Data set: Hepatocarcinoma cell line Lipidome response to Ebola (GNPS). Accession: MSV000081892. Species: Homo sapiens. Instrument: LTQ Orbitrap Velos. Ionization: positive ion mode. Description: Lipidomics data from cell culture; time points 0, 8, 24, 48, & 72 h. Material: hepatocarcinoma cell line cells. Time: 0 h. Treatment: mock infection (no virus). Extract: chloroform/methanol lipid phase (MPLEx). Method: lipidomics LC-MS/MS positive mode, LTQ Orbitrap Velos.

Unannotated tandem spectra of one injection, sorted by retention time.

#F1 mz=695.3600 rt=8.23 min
# m/z|norm. int. (%)
677.583|100
637.415|47
565.368|45
635.451|37
451.398|36
621.391|26
676.605|25
607.671|24
491.329|21
537.382|18
678.560|17
495.441|16
563.450|16
465.286|16
609.804|16
651.555|16
649.427|16
409.351|15

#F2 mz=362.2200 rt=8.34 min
# m/z|norm. int. (%)
119.086|100
120.089|62
241.273|41
240.269|22
242.275|3
121.092|2

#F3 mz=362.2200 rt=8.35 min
# m/z|norm. int. (%)
119.114|100
345.190|86
120.112|56
344.253|36
99.058|27
97.077|19
157.177|17
101.050|14
343.390|11
181.171|10
123.141|9
302.150|9
121.122|8
326.203|7
295.215|7
137.116|7
327.160|6
117.133|6

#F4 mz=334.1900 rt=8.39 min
# m/z|norm. int. (%)
317.248|100
316.157|75
101.106|20
169.131|18
157.099|17
274.080|16
115.128|15
113.043|14
299.305|13
257.268|11
166.994|11
131.064|11
306.298|11
246.287|10
149.092|9
236.121|9
325.123|8
119.150|8

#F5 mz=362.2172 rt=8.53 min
# m/z|norm. int. (%)
345.153|100
99.046|30
97.134|24
113.034|22
101.015|17
157.147|15
215.207|15
115.128|13
327.253|12
111.129|10
241.256|9
123.042|8
109.118|7
235.299|7
209.170|7
138.932|7
347.183|6
141.075|6

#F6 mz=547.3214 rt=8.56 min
# m/z|norm. int. (%)
529.261|100
530.318|49
487.293|22
417.274|18
459.348|14
489.301|13
485.321|12
511.361|9
512.309|8
503.407|7
311.303|6
471.324|6
501.433|5
289.289|5
237.203|5
269.187|5
449.224|5
433.382|4

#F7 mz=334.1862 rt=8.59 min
# m/z|norm. int. (%)
316.234|100
317.243|97
97.048|37
171.085|27
169.171|27
101.047|26
109.085|24
299.132|22
276.181|21
115.138|21
113.120|18
149.149|15
167.156|14
111.099|13
241.290|12
306.284|11
213.186|9
123.124|9

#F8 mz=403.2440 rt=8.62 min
# m/z|norm. int. (%)
283.270|100
385.242|51
284.265|26
386.191|21
329.153|14
384.298|8
367.391|7
345.189|7
343.261|5
321.026|5
347.255|5
255.171|5
361.426|4
191.095|4
375.441|4
357.211|4
273.119|4
271.215|4

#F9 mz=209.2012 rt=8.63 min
# m/z|norm. int. (%)
191.073|100
149.051|84
167.003|45
163.131|7
151.100|7
135.171|5
139.162|3
153.137|3
113.121|2

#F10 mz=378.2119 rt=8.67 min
# m/z|norm. int. (%)
360.204|100
361.327|48
99.058|46
113.144|34
123.149|34
141.115|30
157.158|30
115.083|25
248.224|24
111.146|22
101.131|19
318.040|18
85.103|17
231.241|15
155.108|14
142.170|13
289.350|13
95.113|12

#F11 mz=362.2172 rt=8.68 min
# m/z|norm. int. (%)
345.214|100
119.092|47
240.253|45
120.118|33
344.240|28
99.040|26
113.146|20
243.309|16
327.300|15
97.091|15
302.132|13
123.033|13
157.008|12
343.312|8
141.144|8
111.135|8
115.144|7
295.217|7

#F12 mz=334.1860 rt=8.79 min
# m/z|norm. int. (%)
317.211|100
316.316|92
97.037|44
171.171|44
169.067|34
299.336|27
274.228|27
113.129|26
115.003|25
99.051|24
157.079|24
123.157|20
131.029|19
167.132|18
125.112|16
149.127|15
185.181|14
109.095|13

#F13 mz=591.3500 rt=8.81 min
# m/z|norm. int. (%)
573.445|100
574.411|42
461.368|25
533.363|24
531.240|17
572.679|17
555.485|12
503.382|12
529.611|11
532.177|9
547.348|8
391.288|8
545.613|8
433.370|7
556.395|7
517.478|7
417.248|6
419.169|6

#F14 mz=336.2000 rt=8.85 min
# m/z|norm. int. (%)
318.213|100
319.150|50
222.250|20
276.257|14
301.156|12
278.195|12
218.204|12
294.334|10
115.107|10
248.240|9
97.097|8
300.279|8
123.077|8
99.077|8
204.207|8
292.260|7
256.122|7
137.056|7

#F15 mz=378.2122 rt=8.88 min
# m/z|norm. int. (%)
360.250|100
157.154|57
361.170|56
99.045|51
115.077|42
248.146|34
141.143|25
318.295|25
142.185|24
359.438|20
155.168|19
343.393|19
231.183|15
127.108|14
109.138|13
191.108|13
262.212|13
125.134|13

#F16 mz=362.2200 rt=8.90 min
# m/z|norm. int. (%)
345.161|100
241.303|51
119.140|30
120.089|25
344.250|24
99.032|22
113.101|15
157.014|15
111.141|12
215.136|10
181.223|9
302.113|9
101.054|8
343.350|8
123.111|8
327.298|7
232.225|6
121.161|5

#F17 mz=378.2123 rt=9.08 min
# m/z|norm. int. (%)
360.287|100
361.215|72
248.234|44
99.113|43
97.122|37
157.173|34
123.084|31
359.367|28
141.135|28
111.141|26
113.120|21
318.207|18
332.303|18
336.372|15
142.157|15
342.183|12
159.077|12
155.170|12

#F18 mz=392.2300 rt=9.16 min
# m/z|norm. int. (%)
374.275|100
375.179|80
373.347|35
357.213|32
113.112|30
99.076|28
115.034|25
149.079|24
280.194|20
262.223|19
97.013|18
157.139|18
334.264|18
101.117|15
111.100|15
109.135|12
346.348|12
329.167|11

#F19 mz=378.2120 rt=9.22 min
# m/z|norm. int. (%)
360.306|100
99.100|49
115.108|44
361.221|43
97.065|42
113.030|38
123.147|35
157.205|34
248.242|28
101.097|24
141.098|21
359.286|17
343.196|15
318.262|15
139.173|14
95.107|14
320.296|13
311.283|11

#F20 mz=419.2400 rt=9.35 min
# m/z|norm. int. (%)
401.319|100
402.171|33
363.151|30
359.196|16
361.271|13
383.344|13
331.272|12
373.314|9
123.121|9
400.398|9
384.290|8
275.268|7
377.258|7
285.273|5
347.314|5
293.182|5
169.082|5
321.267|4

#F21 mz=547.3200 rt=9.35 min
# m/z|norm. int. (%)
488.284|100
487.280|97
104.107|72
146.982|8
105.110|7
133.086|4
341.306|3
529.466|3
109.101|3
123.117|3
113.060|2
99.044|2
123.042|2
123.081|2

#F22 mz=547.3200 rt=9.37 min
# m/z|norm. int. (%)
487.282|100
529.420|71
530.369|39
488.311|32
417.314|14
528.492|10
459.382|8
489.439|7
512.392|7
511.470|5
311.235|5
485.410|4
473.489|4
501.585|4
416.412|4
373.194|3
341.219|3
415.315|3

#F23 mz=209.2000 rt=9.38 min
# m/z|norm. int. (%)
191.095|100
149.034|83
166.993|52
182.229|7
151.199|6
163.106|6
135.181|5
113.100|4
173.221|3
109.096|3
153.148|2

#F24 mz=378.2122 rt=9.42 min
# m/z|norm. int. (%)
360.308|100
99.050|59
361.229|45
111.058|36
359.368|32
248.165|29
157.056|29
123.145|27
115.096|26
343.278|21
95.116|19
141.124|15
195.207|14
83.054|11
203.128|9
231.214|8
289.252|8
318.283|8

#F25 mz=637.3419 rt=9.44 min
# m/z|norm. int. (%)
353.188|100
581.283|99
637.343|99
525.221|25
165.031|14
297.126|12
241.063|7
525.152|3
229.099|3
239.083|2
393.088|2

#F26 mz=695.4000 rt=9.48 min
# m/z|norm. int. (%)
637.343|100
695.398|50
581.280|19
353.189|6
123.042|4
123.080|3
237.109|3
223.094|2

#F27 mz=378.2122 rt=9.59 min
# m/z|norm. int. (%)
360.267|100
361.279|82
99.036|59
115.111|56
157.037|39
318.105|36
123.059|32
101.054|31
343.269|30
141.093|26
85.103|23
248.151|23
359.294|22
290.304|16
95.086|15
155.154|15
222.264|15
109.081|14

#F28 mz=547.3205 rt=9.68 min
# m/z|norm. int. (%)
529.423|100
530.367|47
528.631|25
417.238|18
489.281|16
511.362|13
487.367|13
485.418|10
459.377|10
473.384|9
501.402|8
311.213|7
471.283|7
341.105|7
512.391|7
503.426|7
123.153|6
309.316|5

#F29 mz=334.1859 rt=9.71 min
# m/z|norm. int. (%)
317.199|100
316.290|67
101.015|43
113.049|31
169.151|31
299.243|30
97.075|27
115.068|23
171.189|21
204.247|20
167.152|14
156.943|12
111.130|11
99.071|11
149.000|10
246.270|10
187.168|9
155.106|9

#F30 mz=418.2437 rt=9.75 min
# m/z|norm. int. (%)
401.342|100
402.248|31
363.273|28
359.312|16
331.360|15
383.310|14
361.249|13
400.679|13
373.349|13
319.352|8
384.257|7
375.337|6
149.154|6
289.251|6
275.213|5
307.099|5
357.302|4
305.286|4

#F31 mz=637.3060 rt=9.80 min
# m/z|norm. int. (%)
581.317|100
393.121|60
525.333|22
337.068|21
469.163|14
413.113|7
449.239|7
619.320|5
363.233|4
307.133|3
315.179|2
371.231|2

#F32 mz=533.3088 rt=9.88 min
# m/z|norm. int. (%)
515.443|100
516.440|30
524.990|30
473.246|27
403.209|22
497.217|21
514.674|19
498.275|16
475.382|14
343.185|11
471.499|11
445.488|10
433.338|10
489.324|9
521.882|9
487.478|8
459.416|8
457.280|7

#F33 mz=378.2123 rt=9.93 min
# m/z|norm. int. (%)
360.289|100
361.217|57
97.119|36
248.102|36
115.126|35
101.134|34
157.067|34
123.143|27
113.101|23
289.305|23
141.154|20
111.116|18
343.160|18
318.264|16
320.288|15
301.219|14
109.127|14
341.298|13

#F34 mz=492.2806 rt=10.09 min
# m/z|norm. int. (%)
474.437|100
473.497|58
362.241|47
475.279|44
432.294|32
157.113|21
457.409|17
113.087|15
123.127|13
141.082|11
111.135|11
484.003|10
434.329|10
447.419|9
404.349|9
431.359|9
445.380|8
429.422|8

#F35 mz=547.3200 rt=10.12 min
# m/z|norm. int. (%)
529.394|100
530.349|34
528.411|21
417.187|19
489.284|19
487.328|17
511.428|15
459.305|10
473.306|9
485.399|8
471.298|8
512.378|7
311.233|7
361.217|6
488.440|6
343.188|5
502.614|5
503.369|5

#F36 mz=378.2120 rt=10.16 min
# m/z|norm. int. (%)
360.343|100
361.310|50
97.049|46
123.160|42
157.166|42
115.062|39
141.181|37
248.198|32
113.057|29
111.116|27
359.271|24
320.327|23
343.226|22
318.271|22
142.154|20
139.155|19
231.224|17
290.305|16

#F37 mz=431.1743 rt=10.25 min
# m/z|norm. int. (%)
375.155|100
161.058|82
413.320|66
311.311|48
225.008|42
319.043|36
335.262|26
414.348|22
179.157|18
297.340|15
373.152|13
371.279|12
343.125|11
255.183|10
396.269|9
271.241|9
279.219|8
395.181|7

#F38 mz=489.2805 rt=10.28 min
# m/z|norm. int. (%)
471.407|100
472.364|35
480.711|34
445.271|18
470.536|18
431.265|17
400.935|16
429.240|13
433.356|13
454.346|10
359.279|10
415.133|9
443.407|9
377.219|9
453.501|7
123.122|7
343.178|7
427.246|6

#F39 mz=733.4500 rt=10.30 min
# m/z|norm. int. (%)
715.545|100
716.540|60
673.256|50
603.489|49
675.491|31
184.090|26
561.477|23
429.295|23
714.714|23
547.327|22
698.423|22
489.401|21
487.252|19
445.338|18
689.306|18
531.383|17
417.248|17
545.362|17

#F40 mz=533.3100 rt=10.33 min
# m/z|norm. int. (%)
515.432|100
473.264|35
524.922|30
403.332|26
516.451|25
475.352|21
514.415|20
497.367|20
445.422|16
487.458|14
498.342|13
343.196|10
459.350|9
271.142|7
289.198|7
433.284|7
255.206|7
387.215|6

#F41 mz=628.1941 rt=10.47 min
# m/z|norm. int. (%)
611.535|100
610.498|75
371.072|58
593.427|55
609.479|45
445.048|37
497.385|36
567.304|33
223.100|28
570.427|25
415.304|25
551.448|22
311.265|19
568.266|17
469.448|17
498.442|16
592.635|16
355.216|15

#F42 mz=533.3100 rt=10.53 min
# m/z|norm. int. (%)
515.379|100
516.351|33
524.907|29
473.255|28
475.492|20
403.285|19
445.473|11
459.450|11
497.506|10
498.494|9
489.518|8
457.392|8
487.410|7
471.454|7
474.679|6
433.376|6
363.291|6
327.387|5

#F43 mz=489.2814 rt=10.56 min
# m/z|norm. int. (%)
471.227|100
472.230|53
480.942|51
401.178|29
429.327|18
359.220|15
453.354|14
431.358|12
415.260|11
433.321|9
377.201|8
330.955|7
454.361|7
123.087|7
317.287|6
427.454|6
411.298|6
443.366|6

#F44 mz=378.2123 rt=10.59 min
# m/z|norm. int. (%)
360.266|100
99.081|72
361.149|66
157.121|50
141.169|48
115.056|45
97.115|39
123.076|32
248.225|32
113.056|24
101.089|23
95.115|16
343.190|15
159.111|15
142.070|12
109.082|11
331.255|11
171.084|10

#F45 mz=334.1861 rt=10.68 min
# m/z|norm. int. (%)
317.171|100
316.257|91
171.098|38
113.122|33
115.066|31
169.180|31
299.189|26
157.175|22
167.161|20
101.111|17
109.113|17
271.274|14
274.292|14
141.164|12
123.154|12
149.149|11
139.130|11
204.211|10

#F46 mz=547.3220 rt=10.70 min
# m/z|norm. int. (%)
529.430|100
530.438|46
528.557|19
417.309|17
487.357|14
459.353|11
511.451|10
489.205|9
501.461|9
512.355|8
311.225|7
237.289|6
472.966|6
503.485|6
471.233|6
485.551|6
433.402|5
362.258|5

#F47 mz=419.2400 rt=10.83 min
# m/z|norm. int. (%)
401.376|100
363.282|22
402.288|22
359.164|15
373.292|14
383.342|13
331.356|11
384.253|8
361.332|6
305.223|6
400.397|6
123.141|6
375.287|5
319.328|5
377.230|5
345.219|5
275.341|4
137.159|4

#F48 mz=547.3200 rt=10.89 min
# m/z|norm. int. (%)
529.464|100
530.453|48
417.250|23
528.685|20
487.438|16
511.523|15
489.219|15
459.525|8
503.513|8
311.313|8
512.400|7
433.364|7
501.390|5
486.595|5
237.274|5
453.528|5
343.281|5
303.147|5

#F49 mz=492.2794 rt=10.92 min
# m/z|norm. int. (%)
474.435|100
432.207|40
473.433|38
475.334|38
362.390|32
457.339|17
157.126|15
433.391|15
434.383|14
425.375|13
415.072|11
483.147|11
113.057|10
441.292|9
429.483|9
456.386|9
139.116|9
439.358|8

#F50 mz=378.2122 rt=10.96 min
# m/z|norm. int. (%)
360.301|100
361.263|72
99.038|69
115.094|64
248.168|62
113.020|60
97.109|37
141.153|36
318.221|30
359.266|28
101.094|22
111.142|22
123.053|20
157.038|20
155.145|18
195.222|18
137.137|16
142.161|16

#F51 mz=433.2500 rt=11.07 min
# m/z|norm. int. (%)
415.439|100
313.369|69
416.315|64
312.333|39
373.410|23
311.332|19
414.713|18
375.369|17
397.349|15
321.123|11
345.343|10
154.082|8
303.309|7
123.148|7
398.255|6
389.152|6
371.317|6
333.247|5

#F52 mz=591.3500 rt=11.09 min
# m/z|norm. int. (%)
573.463|100
574.430|38
531.257|25
533.358|21
461.351|18
572.692|17
547.319|11
515.441|9
556.372|8
503.414|8
555.347|8
517.478|7
405.311|6
491.409|6
502.502|5
445.412|5
477.395|5
401.376|5

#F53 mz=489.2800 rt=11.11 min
# m/z|norm. int. (%)
471.344|100
472.344|45
415.028|38
480.894|27
429.170|21
401.155|21
431.308|18
470.481|17
433.364|17
454.389|13
377.164|12
283.135|11
317.231|11
359.250|11
453.249|10
445.302|9
389.165|8
335.192|7

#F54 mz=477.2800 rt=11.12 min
# m/z|norm. int. (%)
459.373|100
460.288|24
417.264|20
421.275|15
419.259|14
458.349|13
441.354|7
389.346|7
347.276|6
431.460|6
442.211|6
377.344|5
403.325|5
433.368|5
123.072|5
420.353|5
415.485|4
113.119|4

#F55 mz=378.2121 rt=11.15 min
# m/z|norm. int. (%)
360.318|100
99.017|54
97.030|49
361.233|46
141.157|44
248.208|39
113.150|37
115.115|35
157.056|31
359.271|29
137.143|27
318.339|26
123.107|25
111.078|23
101.094|21
343.226|21
109.129|17
290.263|11

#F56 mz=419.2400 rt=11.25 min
# m/z|norm. int. (%)
401.328|100
363.220|28
402.237|27
383.133|20
359.239|16
361.161|15
331.333|12
384.270|11
373.328|10
195.157|8
357.320|8
193.197|6
375.124|6
275.180|6
345.144|6
377.426|6
358.334|5
265.186|5

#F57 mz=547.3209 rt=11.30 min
# m/z|norm. int. (%)
529.446|100
530.409|40
528.628|18
417.268|17
311.318|16
487.446|13
489.327|10
511.556|8
512.375|8
459.426|7
471.357|6
415.263|6
503.473|6
501.584|5
485.530|5
403.313|4
473.381|4
179.137|4

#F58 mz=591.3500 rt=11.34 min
# m/z|norm. int. (%)
573.488|100
574.479|43
461.398|24
531.442|20
572.669|17
533.459|17
503.435|16
555.546|10
475.465|9
491.349|8
547.249|8
385.299|7
545.588|7
347.167|7
529.631|7
401.309|7
405.316|6
517.515|6

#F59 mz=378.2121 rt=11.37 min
# m/z|norm. int. (%)
360.330|100
99.063|56
113.093|41
361.249|40
141.056|33
248.221|33
157.137|31
122.997|27
111.101|25
359.242|22
318.220|17
142.093|17
319.387|15
315.273|12
342.324|11
131.128|11
95.126|11
85.104|11

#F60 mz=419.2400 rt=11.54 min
# m/z|norm. int. (%)
401.315|100
363.261|25
402.290|19
359.302|14
361.309|14
195.134|12
375.239|11
331.354|11
400.443|10
383.304|9
319.011|8
133.009|8
177.211|7
377.263|6
347.344|6
345.231|6
127.145|6
315.296|6

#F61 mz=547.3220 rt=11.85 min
# m/z|norm. int. (%)
529.423|100
530.443|55
528.555|20
489.443|20
417.354|16
487.226|16
512.407|13
471.371|10
503.335|10
511.444|8
311.291|7
459.404|6
473.341|6
357.235|5
305.259|5
538.468|5
427.230|5
303.328|5

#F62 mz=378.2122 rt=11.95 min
# m/z|norm. int. (%)
360.327|100
361.228|63
157.045|56
141.089|49
113.080|46
115.120|46
248.116|46
359.426|40
123.163|40
111.093|39
97.116|38
155.143|31
109.115|27
343.263|25
287.243|21
85.087|17
318.272|16
142.173|16

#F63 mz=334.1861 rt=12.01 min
# m/z|norm. int. (%)
317.253|100
316.205|84
101.083|40
115.041|32
97.120|31
171.221|30
113.148|28
169.053|24
274.206|24
149.105|22
157.140|17
111.071|17
299.335|16
276.084|14
167.190|13
123.093|12
155.151|12
127.117|12

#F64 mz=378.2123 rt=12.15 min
# m/z|norm. int. (%)
360.282|100
361.197|82
99.085|64
115.097|62
123.127|58
248.231|55
113.079|45
359.375|45
141.085|43
157.163|42
111.140|42
101.044|33
343.210|31
318.263|31
155.021|25
95.125|22
137.174|19
320.277|18

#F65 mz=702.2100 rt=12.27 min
# m/z|norm. int. (%)
445.125|100
667.226|95
371.251|77
429.143|68
685.593|63
684.621|47
683.631|40
355.224|31
297.148|24
184.129|24
641.736|21
571.389|20
613.379|17
694.071|16
519.052|16
643.385|16
503.397|16
572.580|15

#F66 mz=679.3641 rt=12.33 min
# m/z|norm. int. (%)
621.429|100
662.556|39
661.599|30
549.420|22
591.405|15
620.733|14
619.466|11
622.516|11
623.498|10
663.616|9
660.674|8
565.518|7
550.375|6
377.261|6
491.325|6
391.274|6
475.304|6
479.270|6

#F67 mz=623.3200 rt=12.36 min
# m/z|norm. int. (%)
623.318|100
434.158|98
433.155|67
435.161|12
147.117|12
244.998|11
377.092|11
378.096|10
148.121|6
295.110|6
321.029|5
239.047|5
296.114|4
566.252|4
189.164|4
510.189|4
223.053|3
246.001|3

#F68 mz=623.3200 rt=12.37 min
# m/z|norm. int. (%)
566.323|100
434.193|74
433.240|47
510.244|43
567.285|31
565.356|15
509.287|14
336.251|13
435.174|13
272.288|12
511.242|10
271.283|10
335.267|9
454.178|8
377.147|8
378.162|7
279.207|7
242.291|7

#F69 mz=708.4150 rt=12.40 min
# m/z|norm. int. (%)
621.444|100
620.615|23
673.473|12
352.256|8
306.016|8
479.341|7
515.183|7
650.574|7
690.847|6
648.519|6
506.738|6
235.241|6
596.275|6
350.195|5
555.240|5
456.489|5
501.741|4
549.587|4

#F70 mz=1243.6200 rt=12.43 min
# m/z|norm. int. (%)
622.388|100
621.437|95
623.481|73
566.642|8
453.338|5
434.181|5
435.055|3
510.239|3
509.337|2

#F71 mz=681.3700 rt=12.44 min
# m/z|norm. int. (%)
622.438|100
621.424|34
639.414|26
551.391|8
662.475|7
472.938|6
377.199|6
365.035|5
663.602|4
262.225|4
184.148|4
623.498|4
625.262|4
620.465|4
323.027|3
181.122|3
664.620|3
521.406|3

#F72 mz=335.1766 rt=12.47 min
# m/z|norm. int. (%)
279.096|100
243.125|50
271.283|41
223.028|24
277.181|17
317.294|10
281.190|10
213.211|8
215.159|8
295.176|5
205.082|4
193.118|4
249.140|3
231.146|3
305.229|3
197.109|3
283.260|2

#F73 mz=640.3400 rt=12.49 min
# m/z|norm. int. (%)
623.581|100
584.308|52
434.178|26
622.844|20
433.192|10
583.694|9
605.553|4
502.363|4
594.736|4
528.285|4
309.344|3
388.298|3
580.467|3
312.051|3
283.347|3
435.261|2
494.403|2
383.211|2

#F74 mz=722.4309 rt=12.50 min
# m/z|norm. int. (%)
184.074|100
102.128|63
125.000|2
